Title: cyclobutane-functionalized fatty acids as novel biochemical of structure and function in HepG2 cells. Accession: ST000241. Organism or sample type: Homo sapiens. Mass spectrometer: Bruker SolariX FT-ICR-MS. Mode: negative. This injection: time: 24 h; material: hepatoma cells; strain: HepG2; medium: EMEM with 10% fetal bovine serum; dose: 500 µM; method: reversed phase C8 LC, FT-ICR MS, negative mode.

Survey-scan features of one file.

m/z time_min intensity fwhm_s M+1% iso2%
258.858 43.06 6.4e4 20 - -
459.196 43.07 1.2e5 37 - -
855.571 43.09 1.4e5 32 - -
804.560 43.12 1.0e5 9 - -
1373.877 43.13 1.3e5 13 - -
804.543 43.16 1.3e5 36 - -
749.564 43.16 1.3e5 13 - -
981.098 43.16 1.1e5 16 - -
819.529 43.27 9.8e4 17 - -
845.512 43.34 1.4e5 11 - -
258.858 43.39 7.7e4 20 - -
830.559 43.43 9.1e4 13 - -
818.571 43.45 7.2e4 5 - -
793.515 43.48 1.2e5 50 - -
1425.912 43.48 1.1e5 9 - -
871.527 43.49 7.1e4 7 - -
807.574 43.66 1.1e5 13 - -
832.584 43.67 1.0e5 9 - -
981.098 43.69 1.2e5 25 - -
742.522 43.70 9.7e4 13 - -
845.514 43.70 9.4e4 6 - -
1399.897 43.75 1.3e5 10 - -
1424.902 43.79 1.2e5 4 - -
748.552 43.79 1.2e5 11 - -
1453.939 43.81 8.5e4 6 - -
258.858 43.84 7.2e4 62 - -
766.521 43.87 1.1e5 41 - -
1371.873 43.88 1.2e5 7 - -
819.528 43.97 1.0e5 18 - -
981.097 43.98 9.5e4 6 - -
776.544 44.00 8.3e4 7 - -
1427.916 44.06 1.4e5 6 - -
650.365 44.06 6.9e4 6 - -
793.515 44.09 1.2e5 64 - -
766.520 44.10 1.1e5 13 - -
804.559 44.12 1.4e5 10 - -
748.551 44.16 8.7e4 13 - -
807.573 44.18 9.4e4 9 - -
804.544 44.24 1.2e5 22 - -
742.521 44.24 9.6e4 21 - -
459.196 44.24 9.4e4 35 - -
981.099 44.30 1.2e5 27 - -
766.521 44.33 8.7e4 6 - -
671.067 44.48 1.2e5 27 - -
459.196 44.52 9.2e4 15 - -
748.551 44.55 8.3e4 4 - -
742.522 44.60 1.3e5 10 - -
1401.905 44.60 1.1e5 13 - -
804.559 44.60 1.1e5 13 - -
819.529 44.63 8.8e4 6 - -
857.654 44.64 9.6e4 5 - -
981.099 44.67 1.0e5 14 - -
830.557 44.67 9.9e4 10 - -
749.564 44.69 1.1e5 24 - -
1453.933 44.75 1.5e5 53 - -
742.523 44.81 8.9e4 8 - -
870.523 44.82 1.3e5 9 - -
804.544 44.82 1.2e5 9 - -
751.515 44.88 1.3e5 29 - -
258.858 44.90 6.8e4 14 - -
459.197 44.93 9.8e4 9 - -
807.574 44.94 9.5e4 13 - -
749.564 44.96 8.5e4 6 - -
742.522 44.99 1.1e5 6 - -
776.544 45.00 8.9e4 13 - -
981.098 45.16 1.1e5 9 - -
793.515 45.21 1.1e5 9 - -
896.536 45.22 8.5e4 11 - -
819.529 45.27 8.2e4 6 - -
832.586 45.28 7.5e4 9 - -
258.858 45.31 6.7e4 20 - -
749.564 45.37 1.2e5 25 - -
751.514 45.39 1.2e5 82 - -
830.560 45.43 9.6e4 16 - -
819.528 45.51 1.1e5 7 - -
766.521 45.52 1.2e5 23 - -
981.098 45.57 1.1e5 18 - -
1453.935 45.58 1.3e5 6 - -
870.523 45.58 1.3e5 84 - -
845.513 45.61 1.1e5 17 - -
742.521 45.63 1.2e5 5 - -
804.558 45.66 1.1e5 19 - -
804.543 45.69 1.4e5 25 - -
819.527 45.70 9.5e4 8 - -
845.513 45.75 1.1e5 6 - -
981.096 45.81 1.1e5 8 - -
830.560 45.84 1.1e5 13 - -
749.564 45.84 1.0e5 19 - -
766.520 45.84 9.7e4 7 - -
223.036 45.88 4.9e4 10 - -
742.522 45.99 1.0e5 21 - -
832.585 46.03 1.1e5 16 - -
807.575 46.03 9.1e4 12 - -
857.651 46.05 1.3e5 30 - -
258.858 46.06 6.4e4 30 - -
855.571 46.11 1.5e5 161 - -
1428.923 46.12 1.0e5 7 - -
749.564 46.16 1.2e5 16 - -
742.522 46.21 8.6e4 13 - -
807.575 46.28 9.1e4 10 - -
766.520 46.40 6.8e4 6 - -
855.572 46.43 9.5e4 4 - -
870.524 46.45 1.2e5 49 - -
749.564 46.48 7.8e4 7 - -
981.098 46.52 1.1e5 13 - -
804.542 46.55 1.2e5 17 - -
1452.927 46.55 1.1e5 12 - -
855.571 46.58 1.4e5 51 - -
459.196 46.64 1.2e5 19 - -
1451.929 46.66 1.3e5 14 - -
807.575 46.66 9.7e4 9 - -
751.515 46.70 1.1e5 6 - -
742.522 46.72 1.3e5 12 - -
766.522 46.79 8.6e4 6 - -
751.515 46.84 9.7e4 11 - -
804.559 46.85 1.0e5 6 - -
742.523 46.94 8.3e4 5 - -
981.098 47.06 1.2e5 21 - -
751.515 47.12 1.2e5 36 - -
459.196 47.12 9.5e4 16 - -
766.521 47.18 7.3e4 7 - -
749.565 47.28 9.6e4 9 - -
223.036 47.34 6.1e4 8 - -
671.067 47.37 1.5e5 158 - -
807.575 47.39 1.3e5 13 - -
459.196 47.39 1.1e5 28 - -
1427.919 47.48 1.3e5 16 - -
793.515 47.51 8.8e4 5 - -
807.574 47.57 1.0e5 21 - -
742.522 47.58 1.1e5 44 - -
981.098 47.67 1.3e5 11 - -
749.563 47.72 1.1e5 5 - -
1401.905 47.81 1.3e5 21 - -
793.515 47.81 1.0e5 14 - -
459.196 47.82 7.7e4 7 - -
855.571 47.90 1.5e5 33 - -
807.574 47.96 8.9e4 8 - -
896.537 48.05 7.8e4 6 - -
223.036 48.09 4.9e4 9 - -
749.564 48.11 1.1e5 8 - -
793.515 48.11 8.7e4 9 - -
981.098 48.15 1.3e5 24 - -
804.558 48.18 9.5e4 6 - -
749.564 48.24 1.1e5 21 - -
845.514 48.35 9.3e4 5 - -
804.559 48.41 1.0e5 14 - -
742.522 48.44 1.5e5 37 - -
1401.906 48.45 1.3e5 10 - -
981.099 48.47 1.4e5 10 - -
807.574 48.48 1.1e5 31 - -
832.585 48.53 1.2e5 73 - -
650.394 48.59 5.9e4 8 - -
804.544 48.66 9.5e4 8 - -
1454.948 48.71 8.0e4 12 - -
804.558 48.75 8.6e4 11 - -
981.098 48.79 1.2e5 9 - -
1427.924 48.84 1.1e5 5 - -
650.437 48.85 7.3e4 9 - -
857.652 48.94 1.3e5 7 - -
742.521 48.96 1.3e5 21 - -
981.098 49.06 1.0e5 9 - -
804.560 49.12 8.2e4 5 - -
749.564 49.14 8.3e4 10 - -
807.575 49.21 1.0e5 14 - -
804.545 49.21 8.9e4 6 - -
1427.926 49.24 1.4e5 19 - -
258.858 49.24 6.5e4 8 - -
718.522 49.26 8.1e4 12 - -
1454.948 49.27 1.4e5 21 - -
1453.941 49.33 1.2e5 14 - -
981.098 49.35 1.2e5 9 - -
776.544 49.35 8.4e4 4 - -
793.515 49.38 9.7e4 19 - -
804.543 49.47 1.1e5 4 - -
749.563 49.48 1.2e5 13 - -
1400.903 49.53 1.3e5 22 - -
857.651 49.66 1.4e5 47 - -
981.098 49.66 9.2e4 10 - -
718.522 49.68 9.3e4 7 - -
830.558 49.77 1.1e5 30 - -
742.522 49.80 1.3e5 39 - -
833.589 49.87 1.1e5 11 - -
1400.902 49.87 1.0e5 11 - -
804.560 49.92 8.8e4 10 - -
804.543 49.99 1.1e5 13 - -
896.537 49.99 9.9e4 11 - -
833.589 50.00 9.0e4 7 - -
223.036 50.06 5.6e4 11 - -
793.515 50.08 1.3e5 14 - -
747.548 50.14 1.2e5 14 - -
776.544 50.14 7.8e4 5 - -
749.564 50.20 9.6e4 21 - -
459.196 50.29 8.5e4 23 - -
716.507 50.32 8.0e4 10 - -
804.558 50.35 1.2e5 30 - -
981.098 50.36 1.2e5 19 - -
857.652 50.38 1.2e5 8 - -
830.559 50.44 1.2e5 11 - -
742.522 50.59 1.4e5 55 - -
650.039 50.60 6.2e4 7 - -
459.196 50.63 1.0e5 4 - -
750.566 50.71 9.3e4 5 - -
650.086 50.86 5.7e4 9 - -
1450.912 50.90 1.3e5 5 - -
981.098 50.96 1.4e5 29 - -
1449.911 51.02 1.4e5 9 - -
828.533 51.02 8.4e4 8 - -
922.552 51.06 9.4e4 12 - -
750.566 51.11 9.4e4 7 - -
716.507 51.11 8.8e4 14 - -
223.036 51.12 7.1e4 13 - -
897.541 51.18 1.5e5 30 - -
818.571 51.21 9.4e4 22 - -
276.203 51.23 1.1e5 52 44 -
779.531 51.23 8.1e4 5 - -
669.058 51.24 8.6e4 13 - -
856.572 51.26 1.4e5 16 - -
259.192 51.26 6.9e4 13 - -
267.531 51.27 1.0e5 44 - -
938.506 51.32 1.4e5 27 - -
752.518 51.32 9.8e4 18 - -
267.865 51.32 6.4e4 13 - -
912.492 51.33 1.4e5 22 - -
718.523 51.33 1.3e5 41 - -
802.520 51.36 1.5e5 33 - -
980.476 51.38 1.1e5 13 - -
258.858 51.41 1.3e5 42 - -
742.522 51.41 1.2e5 6 - -
223.036 51.41 7.1e4 9 - -
828.575 51.42 1.4e5 41 - -
816.555 51.48 1.2e5 29 - -
764.526 51.53 1.4e5 24 62 -
791.544 51.53 9.1e4 12 - -
829.535 51.59 8.8e4 8 - -
268.874 51.59 6.6e4 8 - -
669.085 51.62 1.1e5 13 - -
828.088 51.63 8.8e4 7 - -
752.518 51.63 7.4e4 8 - -
223.036 51.66 7.5e4 17 - -
982.100 51.84 1.1e5 15 - -
650.496 51.84 7.1e4 7 - -
272.006 51.99 7.5e4 9 - -
825.065 52.05 8.4e4 4 - -
223.036 52.05 6.5e4 14 - -
669.058 52.12 9.0e4 25 - -
828.084 52.20 9.0e4 10 - -
825.065 52.23 8.6e4 8 - -
223.036 52.27 6.4e4 15 - -
223.036 52.62 6.3e4 16 - -
650.682 52.86 5.5e4 6 - -
669.058 52.90 9.1e4 6 - -
669.086 53.17 7.5e4 12 - -
223.036 53.59 5.9e4 15 - -
828.083 53.83 9.0e4 11 - -
981.096 53.93 9.1e4 7 - -
828.083 54.37 8.2e4 9 - -
669.058 54.44 8.5e4 8 - -
223.036 54.46 7.8e4 19 - -
223.036 54.84 6.3e4 8 - -
223.036 55.11 5.4e4 7 - -
981.098 55.14 1.3e5 20 - -
223.036 55.44 6.0e4 10 - -
223.036 56.37 5.9e4 18 - -
650.220 56.64 7.2e4 5 - -
223.036 56.84 6.1e4 19 - -
981.098 56.87 1.3e5 18 - -
981.098 57.37 1.1e5 20 - -
981.098 57.65 1.2e5 8 - -
828.085 57.76 7.4e4 7 - -
981.097 58.41 1.3e5 37 - -
223.036 58.82 5.9e4 11 - -
828.082 58.94 7.8e4 13 - -
981.099 59.00 1.4e5 19 - -
669.085 59.06 6.7e4 7 - -
650.755 59.28 7.8e4 9 - -
981.097 59.38 1.2e5 7 - -
